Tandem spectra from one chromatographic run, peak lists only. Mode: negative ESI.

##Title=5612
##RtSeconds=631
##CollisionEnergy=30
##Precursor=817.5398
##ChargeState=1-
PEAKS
#1 96.1271/2
#2 102.1288/2
#3 166.0677/2
#4 168.0430/3
#5 181.8281/2
#6 190.1910/2
#7 279.2328/100
#8 280.2361/60
#9 418.2535/2
#10 504.3114/3
#11 767.5424/9

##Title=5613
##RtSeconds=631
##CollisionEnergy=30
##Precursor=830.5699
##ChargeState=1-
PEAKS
#1 217.0663/4
#2 279.2328/76
#3 280.2362/100
#4 281.2383/71
#5 282.2417/32
#6 283.2451/6
#7 360.8672/4
#8 379.1507/4
#9 505.3106/4
#10 590.9958/4
#11 770.5508/8

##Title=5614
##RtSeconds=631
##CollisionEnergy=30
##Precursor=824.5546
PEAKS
#1 139.9823/3
#2 208.0402/4
#3 225.2175/4
#4 255.2327/15
#5 271.2078/4
#6 277.2172/60
#7 279.2327/100
#8 301.2168/13
#9 313.2787/4
#10 332.9183/4
#11 416.4778/4
#12 764.5272/7

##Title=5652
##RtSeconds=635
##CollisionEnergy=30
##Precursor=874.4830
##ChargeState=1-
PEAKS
#1 85.0935/4
#2 126.9316/4
#3 136.1438/5
#4 277.2164/24
#5 279.2328/100
#6 281.2499/10
#7 410.0888/6
#8 442.3024/4
#9 669.0874/5
#10 738.5079/25

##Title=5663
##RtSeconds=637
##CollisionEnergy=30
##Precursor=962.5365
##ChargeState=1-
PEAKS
#1 112.9854/100
#2 180.9729/2
#3 279.2330/6
#4 397.9081/2
#5 407.9353/2
#6 432.0019/1
#7 437.8203/2
#8 533.9220/2
#9 579.6587/2
#10 598.4799/1
#11 939.7127/2

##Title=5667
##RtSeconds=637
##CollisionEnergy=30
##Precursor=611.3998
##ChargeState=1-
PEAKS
#1 75.9461/1
#2 76.8946/1
#3 79.9571/1
#4 117.0912/1
#5 126.0430/1
#6 159.9372/1
#7 258.9351/1
#8 377.8404/1
#9 395.3890/28
#10 408.9799/1
#11 420.7314/1
#12 471.4709/1
#13 525.5930/1
#14 576.0572/1
#15 606.9791/1
#16 611.3984/100

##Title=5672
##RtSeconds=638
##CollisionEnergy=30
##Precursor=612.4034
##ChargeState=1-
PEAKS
#1 91.1195/3
#2 92.0523/3
#3 104.0183/2
#4 288.2712/2
#5 395.3888/6
#6 396.3926/23
#7 409.8410/3
#8 596.2064/3
#9 612.4019/100

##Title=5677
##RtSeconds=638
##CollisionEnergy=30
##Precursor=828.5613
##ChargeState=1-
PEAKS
#1 168.0429/3
#2 224.0692/2
#3 277.2174/4
#4 278.2209/4
#5 279.2330/99
#6 280.2362/100
#7 281.2384/35
#8 282.2516/4
#9 283.2548/1
#10 504.3087/2
#11 505.3128/4
#12 506.3157/3
#13 768.5456/11

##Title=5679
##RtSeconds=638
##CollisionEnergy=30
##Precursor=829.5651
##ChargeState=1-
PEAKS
#1 168.0427/2
#2 224.0693/2
#3 277.2170/3
#4 278.2207/5
#5 279.2329/72
#6 280.2361/100
#7 281.2387/52
#8 282.2401/12
#9 283.2557/2
#10 505.3120/3
#11 506.3149/4
#12 507.3187/2
#13 768.5452/1
#14 769.5490/9

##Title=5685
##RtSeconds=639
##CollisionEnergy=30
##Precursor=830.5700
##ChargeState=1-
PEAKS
#1 77.9036/4
#2 130.9786/4
#3 207.0390/5
#4 237.7279/4
#5 245.2173/4
#6 253.2377/5
#7 277.2182/5
#8 279.2330/87
#9 280.2362/100
#10 281.2386/75
#11 282.2408/28
#12 293.7707/4
#13 321.3314/5
#14 681.3369/6
#15 770.5516/9
#16 773.0859/5
#17 788.6616/4

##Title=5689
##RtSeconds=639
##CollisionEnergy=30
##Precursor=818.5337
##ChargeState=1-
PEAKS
#1 82.0807/2
#2 105.0912/2
#3 106.0905/2
#4 110.8700/2
#5 138.8238/2
#6 148.8093/2
#7 148.8187/4
#8 148.8258/5
#9 148.8352/9
#10 148.8437/4
#11 148.8518/4
#12 148.8609/2
#13 153.9433/1
#14 178.1124/2
#15 186.0415/2
#16 197.0204/2
#17 277.2172/5
#18 279.2328/100
#19 280.2360/17
#20 281.2377/3
#21 321.8747/2
#22 347.7297/2
#23 486.3009/2
#24 504.3099/3
#25 695.7642/2
#26 766.5384/4

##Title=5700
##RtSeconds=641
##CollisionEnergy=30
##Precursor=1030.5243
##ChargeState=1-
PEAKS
#1 112.9854/100
#2 180.9734/7
#3 268.7399/4
#4 383.7715/4
#5 407.2913/5
#6 450.7108/4
#7 510.9180/4

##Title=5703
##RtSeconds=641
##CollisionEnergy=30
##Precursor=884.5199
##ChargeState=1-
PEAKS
#1 102.9566/100
#2 125.9404/7
#3 185.0886/9
#4 225.0012/8
#5 228.2388/8
#6 275.8960/9
#7 279.2322/24
#8 298.7668/7
#9 406.7258/12
#10 584.9978/8
#11 597.6477/8

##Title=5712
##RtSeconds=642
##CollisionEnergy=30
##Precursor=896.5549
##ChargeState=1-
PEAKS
#1 112.9854/100
#2 113.9887/6
#3 114.9891/4
#4 120.9353/3
#5 226.2586/3
#6 234.9402/3
#7 258.2689/3
#8 279.2324/12
#9 280.2368/5
#10 406.9529/4

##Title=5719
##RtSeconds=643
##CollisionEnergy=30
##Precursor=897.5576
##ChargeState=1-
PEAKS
#1 90.0564/16
#2 112.9853/100
#3 114.9895/17
#4 136.0812/13
#5 140.0729/13
#6 279.2322/22
#7 299.2583/15
#8 483.5699/18
#9 649.3998/16
#10 653.0339/16
#11 692.7167/17

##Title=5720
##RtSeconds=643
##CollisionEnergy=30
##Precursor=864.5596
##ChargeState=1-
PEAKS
#1 84.9735/15
#2 107.0526/16
#3 156.1520/16
#4 171.8038/17
#5 203.2102/15
#6 241.0108/24
#7 242.0162/18
#8 243.0163/21
#9 271.1626/15
#10 279.2320/38
#11 280.2355/22
#12 283.2639/36
#13 284.2676/31
#14 343.9402/16
#15 627.3373/20
#16 660.5173/31
#17 864.5594/100

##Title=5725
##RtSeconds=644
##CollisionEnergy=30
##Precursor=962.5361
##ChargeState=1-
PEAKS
#1 76.0667/1
#2 109.0943/1
#3 112.9854/100
#4 145.9790/1
#5 169.0273/1
#6 176.1989/1
#7 180.9723/3
#8 187.0904/1
#9 275.6956/1
#10 279.2321/4
#11 315.1425/2
#12 806.6065/1
#13 892.8891/2
#14 931.3882/2

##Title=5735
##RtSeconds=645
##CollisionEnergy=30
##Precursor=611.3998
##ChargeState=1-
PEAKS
#1 79.9569/1
#2 80.9646/1
#3 86.0400/1
#4 87.8838/1
#5 97.9824/1
#6 100.8507/1
#7 213.8129/1
#8 247.2679/1
#9 273.1461/1
#10 279.1336/1
#11 395.3891/28
#12 507.7930/1
#13 611.3982/100

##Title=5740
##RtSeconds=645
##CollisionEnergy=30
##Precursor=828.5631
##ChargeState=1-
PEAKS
#1 168.0429/3
#2 224.0692/2
#3 277.2173/6
#4 278.2205/5
#5 279.2329/100
#6 280.2362/96
#7 281.2380/32
#8 282.2517/6
#9 283.2541/2
#10 504.3085/2
#11 505.3128/4
#12 506.3156/3
#13 767.5425/1
#14 768.5454/10

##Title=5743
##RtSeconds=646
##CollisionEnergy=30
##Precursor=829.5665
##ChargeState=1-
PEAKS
#1 78.9584/1
#2 84.8838/2
#3 152.9953/2
#4 168.0429/3
#5 187.0564/1
#6 225.0335/1
#7 277.2166/5
#8 278.2206/6
#9 279.2330/74
#10 280.2362/100
#11 281.2384/50
#12 282.2388/11
#13 283.2539/2
#14 407.6773/1
#15 506.3180/3
#16 507.3195/2
#17 722.1816/2
#18 745.4708/2
#19 768.5430/2
#20 769.5475/13

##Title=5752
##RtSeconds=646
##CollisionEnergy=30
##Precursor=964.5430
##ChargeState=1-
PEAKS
#1 106.8932/12
#2 112.9853/100
#3 122.0065/12
#4 126.0654/12
#5 130.0241/13
#6 130.0958/13
#7 304.3122/11
#8 364.1461/13
#9 406.7735/13
#10 500.5690/14
#11 718.2070/13
#12 756.7216/12

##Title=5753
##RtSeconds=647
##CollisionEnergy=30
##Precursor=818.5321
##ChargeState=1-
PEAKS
#1 90.1151/3
#2 148.8073/3
#3 148.8153/5
#4 148.8232/8
#5 148.8317/13
#6 148.8405/7
#7 148.8488/6
#8 148.8570/5
#9 148.8644/3
#10 148.8723/3
#11 177.8107/3
#12 195.9367/2
#13 277.2172/8
#14 279.2327/100
#15 280.2361/14
#16 281.2504/6
#17 492.1458/4
#18 504.3109/3

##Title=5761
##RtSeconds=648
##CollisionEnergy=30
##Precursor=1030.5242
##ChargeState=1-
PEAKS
#1 98.9288/4
#2 112.9854/100
#3 180.9730/7
#4 185.9774/4
#5 242.0551/3
#6 275.1667/4
#7 317.1442/4
#8 381.0380/4
#9 407.9622/5
#10 428.6852/4
#11 545.3210/4
#12 603.0803/4
#13 627.8188/4
#14 839.3169/3

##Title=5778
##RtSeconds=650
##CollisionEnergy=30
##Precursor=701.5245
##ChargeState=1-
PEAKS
#1 77.9463/4
#2 77.9485/2
#3 78.9588/20
#4 83.0343/3
#5 140.0115/100
#6 199.2508/2
#7 201.0354/2
#8 239.2010/3
#9 241.2171/4
#10 279.2327/7
#11 280.2357/8
#12 310.9688/3
#13 351.3408/2
#14 406.4923/2
#15 470.9890/2
#16 650.1763/3
#17 701.5239/85

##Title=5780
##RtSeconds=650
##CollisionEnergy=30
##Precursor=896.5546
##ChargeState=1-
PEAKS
#1 112.9854/100
#2 113.9884/7
#3 279.2328/17
#4 281.2484/7
#5 408.1033/6
#6 408.1382/8
#7 424.6537/6

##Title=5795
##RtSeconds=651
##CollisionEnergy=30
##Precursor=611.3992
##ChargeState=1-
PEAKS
#1 79.9568/2
#2 121.1193/1
#3 133.9390/1
#4 139.9218/1
#5 197.9171/1
#6 214.8531/2
#7 216.1007/2
#8 222.0684/1
#9 329.1378/1
#10 334.2808/1
#11 346.6518/1
#12 388.2692/2
#13 394.4866/1
#14 395.3892/30
#15 427.4920/1
#16 611.3983/100

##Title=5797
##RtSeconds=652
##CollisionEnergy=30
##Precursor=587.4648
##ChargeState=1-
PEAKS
#1 97.9637/2
#2 101.8553/2
#3 159.0845/100
#4 160.0823/4
#5 160.0880/13
#6 161.0634/4
#7 161.0813/22
#8 161.0882/4
#9 177.9722/2
#10 263.2879/2
#11 401.2593/3
#12 437.7964/3
#13 463.6566/3
#14 465.8942/3
#15 479.9715/3
#16 488.4124/3
#17 551.4897/11

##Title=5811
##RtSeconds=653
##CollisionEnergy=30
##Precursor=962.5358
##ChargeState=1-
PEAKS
#1 112.9854/100
#2 190.8128/6
#3 270.8442/5
#4 343.7454/6
#5 408.0031/7
#6 408.0366/6
#7 605.6797/6
#8 627.2676/6
#9 657.7880/5
#10 691.7461/6
#11 768.7427/6
#12 953.3725/6

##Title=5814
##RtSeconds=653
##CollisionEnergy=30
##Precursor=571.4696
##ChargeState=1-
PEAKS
#1 86.2417/14
#2 87.6442/15
#3 152.1528/14
#4 173.4861/100
#5 226.3622/18
#6 256.5828/17
#7 282.6556/15
#8 458.9521/15

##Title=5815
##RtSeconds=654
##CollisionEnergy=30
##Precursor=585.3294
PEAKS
#1 159.0845/100
#2 161.0636/2
#3 569.2975/1

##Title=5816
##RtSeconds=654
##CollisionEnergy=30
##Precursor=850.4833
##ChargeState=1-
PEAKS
#1 112.9854/4
#2 140.0114/1
#3 196.0377/1
#4 253.2172/2
#5 255.2328/33
#6 279.2327/100
#7 281.2483/2
#8 301.2169/1
#9 434.2661/1
#10 452.2769/5
#11 476.2773/1
#12 714.5076/26

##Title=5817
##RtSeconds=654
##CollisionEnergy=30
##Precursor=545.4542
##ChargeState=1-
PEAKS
#1 93.0542/20
#2 148.8127/42
#3 148.8216/47
#4 148.8307/100
#5 148.8404/67
#6 148.8494/59
#7 148.8580/34
#8 148.8669/28
#9 165.1899/22
#10 267.2114/23
#11 270.7382/24
#12 275.3208/21
#13 280.8760/24

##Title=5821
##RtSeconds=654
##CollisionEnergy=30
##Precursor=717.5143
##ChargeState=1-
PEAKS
#1 140.0118/4
#2 196.0374/3
#3 253.2168/1
#4 254.2202/1
#5 255.2329/24
#6 256.2362/33
#7 257.2391/18
#8 258.2413/5
#9 279.2327/61
#10 280.2361/100
#11 281.2390/63
#12 282.2413/21
#13 435.2705/1
#14 452.2760/1
#15 453.2828/2
#16 454.2836/3
#17 455.2865/2
#18 717.5147/5

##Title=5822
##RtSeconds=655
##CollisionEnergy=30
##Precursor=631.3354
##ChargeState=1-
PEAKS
#1 159.0845/100
#2 161.0634/1
#3 569.2955/2

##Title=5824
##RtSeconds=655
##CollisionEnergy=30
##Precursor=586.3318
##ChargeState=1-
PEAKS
#1 159.0845/100
#2 160.0877/14
#3 161.0637/2
#4 570.2995/2

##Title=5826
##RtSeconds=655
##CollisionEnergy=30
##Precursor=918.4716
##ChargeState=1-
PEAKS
#1 112.9853/22
#2 219.1564/5
#3 241.9273/5
#4 255.2332/32
#5 263.7259/5
#6 279.2325/100
#7 314.1567/5
#8 322.9470/4
#9 396.3569/5
#10 406.7045/5
#11 406.7884/5
#12 452.2784/10
#13 504.3844/5
#14 548.3408/5
#15 563.3939/5
#16 714.5092/38

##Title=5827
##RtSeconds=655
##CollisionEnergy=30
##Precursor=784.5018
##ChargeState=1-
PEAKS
#1 78.9588/1
#2 96.0032/1
#3 117.0465/1
#4 140.0113/3
#5 142.9016/1
#6 152.9953/3
#7 174.1207/1
#8 187.2090/1
#9 191.2062/1
#10 196.0383/2
#11 255.2327/22
#12 256.2362/17
#13 257.2393/6
#14 277.2182/2
#15 279.2327/100
#16 280.2361/66
#17 281.2386/20
#18 281.2496/11
#19 283.2639/9
#20 415.2259/2
#21 417.2379/2
#22 435.2493/1
#23 452.2784/1
#24 453.2818/2
#25 454.2836/3
#26 516.0735/1
#27 563.7283/1
#28 716.5132/11

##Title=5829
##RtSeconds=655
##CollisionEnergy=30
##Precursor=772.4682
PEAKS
#1 255.2327/35
#2 279.2326/100
#3 280.2357/3
#4 372.2481/3
#5 386.0352/4
#6 452.2794/5
#7 525.2924/3
#8 525.7470/3
#9 587.1338/4
#10 712.5483/11
#11 714.5089/10
#12 745.7878/4
#13 772.4697/5

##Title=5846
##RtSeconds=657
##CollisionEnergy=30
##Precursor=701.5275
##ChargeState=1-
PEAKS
#1 77.9463/2
#2 78.9588/22
#3 140.0115/100
#4 143.9783/2
#5 146.9283/2
#6 238.1894/3
#7 279.2316/4
#8 280.2350/4
#9 314.0274/3
#10 438.2771/3
#11 507.8079/2
#12 555.9096/3
#13 656.7207/3
#14 701.5236/88

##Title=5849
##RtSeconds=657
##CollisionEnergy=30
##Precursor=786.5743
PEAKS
#1 78.9588/9
#2 89.0243/4
#3 96.9692/2
#4 101.0238/2
#5 119.0345/2
#6 148.8201/2
#7 148.8295/3
#8 148.8390/2
#9 148.8476/2
#10 152.9955/41
#11 209.1903/2
#12 278.2119/3
#13 279.2326/38
#14 280.2366/2
#15 281.2486/32
#16 283.2639/100
#17 352.3219/2
#18 415.2251/6
#19 417.2413/11
#20 419.2564/34
#21 433.2357/2
#22 435.2527/3
#23 437.2670/19
#24 560.5029/5
#25 578.5146/2
#26 699.4973/18
#27 754.5502/5
#28 771.5517/4

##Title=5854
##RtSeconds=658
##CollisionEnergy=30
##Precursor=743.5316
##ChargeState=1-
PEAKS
#1 140.0114/5
#2 196.0378/3
#3 279.2328/69
#4 280.2362/100
#5 281.2390/52
#6 281.2499/17
#7 282.2537/49
#8 283.2546/39
#9 284.2574/12
#10 478.2866/1
#11 479.2958/3
#12 480.2997/3
#13 481.3029/3
#14 743.5341/4

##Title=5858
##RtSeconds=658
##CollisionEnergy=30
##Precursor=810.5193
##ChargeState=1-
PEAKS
#1 121.1588/2
#2 138.0581/2
#3 179.9545/2
#4 279.2327/100
#5 280.2361/84
#6 281.2480/43
#7 282.2516/46
#8 283.2545/18
#9 308.6629/2
#10 323.3437/2
#11 384.9648/2
#12 405.3591/2
#13 466.8224/2
#14 479.2971/3
#15 480.3018/3
#16 606.9648/2
#17 742.5316/16

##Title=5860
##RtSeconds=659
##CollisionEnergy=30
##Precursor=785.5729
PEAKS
#1 75.9383/8
#2 84.9339/9
#3 137.0238/9
#4 152.9953/8
#5 155.9666/8
#6 167.0345/13
#7 182.0580/29
#8 204.0789/13
#9 221.0823/12
#10 255.2326/10
#11 256.2360/19
#12 279.2327/99
#13 280.2358/81
#14 281.2489/23
#15 282.2515/25
#16 283.2638/16
#17 284.2675/9
#18 315.3217/8
#19 326.9409/8
#20 364.3423/9
#21 551.4769/8
#22 721.5176/17
#23 727.3049/8
#24 753.5455/80
#25 770.5474/100
#26 785.5714/56

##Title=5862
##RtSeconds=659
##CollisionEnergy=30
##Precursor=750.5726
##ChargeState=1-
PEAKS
#1 77.9448/2
#2 78.9586/3
#3 155.8663/2
#4 168.0429/18
#5 169.0461/2
#6 170.0470/4
#7 227.2014/27
#8 255.2324/22
#9 266.2702/2
#10 279.2325/4
#11 338.0370/2
#12 407.8720/2
#13 563.1478/2
#14 672.3326/2
#15 688.5487/10
#16 689.5516/13
#17 690.5543/100

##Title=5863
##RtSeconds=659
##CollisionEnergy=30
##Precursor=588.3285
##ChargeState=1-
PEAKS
#1 97.9055/2
#2 102.0562/2
#3 152.1382/2
#4 159.0844/100
#5 160.0878/17
#6 161.0815/31
#7 161.0887/4
#8 162.0848/8
#9 188.8207/2
#10 318.1089/2
#11 407.4757/2
#12 564.0333/2

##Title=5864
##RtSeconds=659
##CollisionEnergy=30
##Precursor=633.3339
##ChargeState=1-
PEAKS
#1 159.0845/100
#2 160.0876/14
#3 161.0814/17
#4 161.0886/4
#5 571.2964/1

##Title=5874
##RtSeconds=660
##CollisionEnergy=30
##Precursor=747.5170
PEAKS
#1 78.9588/2
#2 168.0429/17
#3 281.2485/1
#4 687.5444/100

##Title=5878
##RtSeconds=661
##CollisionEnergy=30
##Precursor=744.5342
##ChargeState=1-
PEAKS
#1 89.0239/8
#2 140.0115/6
#3 154.9989/6
#4 158.0475/6
#5 223.1768/8
#6 250.9406/5
#7 279.2326/70
#8 280.2362/100
#9 281.2365/74
#10 282.2387/14
#11 282.2519/39
#12 283.2555/42
#13 284.2578/23
#14 297.2432/14
#15 328.0132/6
#16 359.0587/6
#17 536.5060/17
#18 547.8365/7
#19 691.6068/7
#20 744.5369/18

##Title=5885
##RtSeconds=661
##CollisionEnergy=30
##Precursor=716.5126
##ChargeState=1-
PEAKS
#1 140.0116/4
#2 196.0380/3
#3 253.2177/1
#4 254.2200/1
#5 255.2329/31
#6 256.2362/31
#7 257.2391/12
#8 279.2328/84
#9 280.2361/100
#10 281.2389/47
#11 282.2516/1
#12 452.2778/2
#13 453.2815/4
#14 454.2840/3
#15 716.5137/5

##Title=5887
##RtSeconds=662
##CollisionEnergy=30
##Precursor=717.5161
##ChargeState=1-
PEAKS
#1 121.8820/1
#2 140.0113/4
#3 196.0378/2
#4 198.0428/1
#5 255.2329/32
#6 256.2361/34
#7 257.2391/21
#8 258.2416/7
#9 279.2326/59
#10 280.2105/2
#11 280.2361/100
#12 281.2389/69
#13 282.2413/25
#14 288.7636/1
#15 441.8341/1
#16 453.2817/2
#17 454.2849/3
#18 455.2880/4
#19 465.0747/1
#20 564.9752/1
#21 717.5204/3

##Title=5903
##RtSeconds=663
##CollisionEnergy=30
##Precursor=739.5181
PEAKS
#1 115.0946/2
#2 140.0113/5
#3 168.0428/5
#4 269.7344/2
#5 277.2174/14
#6 278.2207/10
#7 279.2327/100
#8 280.2361/80
#9 281.2485/6
#10 282.2516/8
#11 350.7168/2
#12 407.7977/2
#13 602.2899/2
#14 687.5439/16
#15 689.5515/6

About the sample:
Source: Helicoverpa armigera
Instrument: Thermo Fusion Tribrid Orbitrap
Study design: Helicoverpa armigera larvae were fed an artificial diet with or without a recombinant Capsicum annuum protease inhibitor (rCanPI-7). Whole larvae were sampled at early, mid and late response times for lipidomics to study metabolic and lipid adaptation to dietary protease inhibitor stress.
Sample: medium: artificial diet; material: whole larvae; treatment: artificial diet (control); time: late response (48 h); method: negative mode
Data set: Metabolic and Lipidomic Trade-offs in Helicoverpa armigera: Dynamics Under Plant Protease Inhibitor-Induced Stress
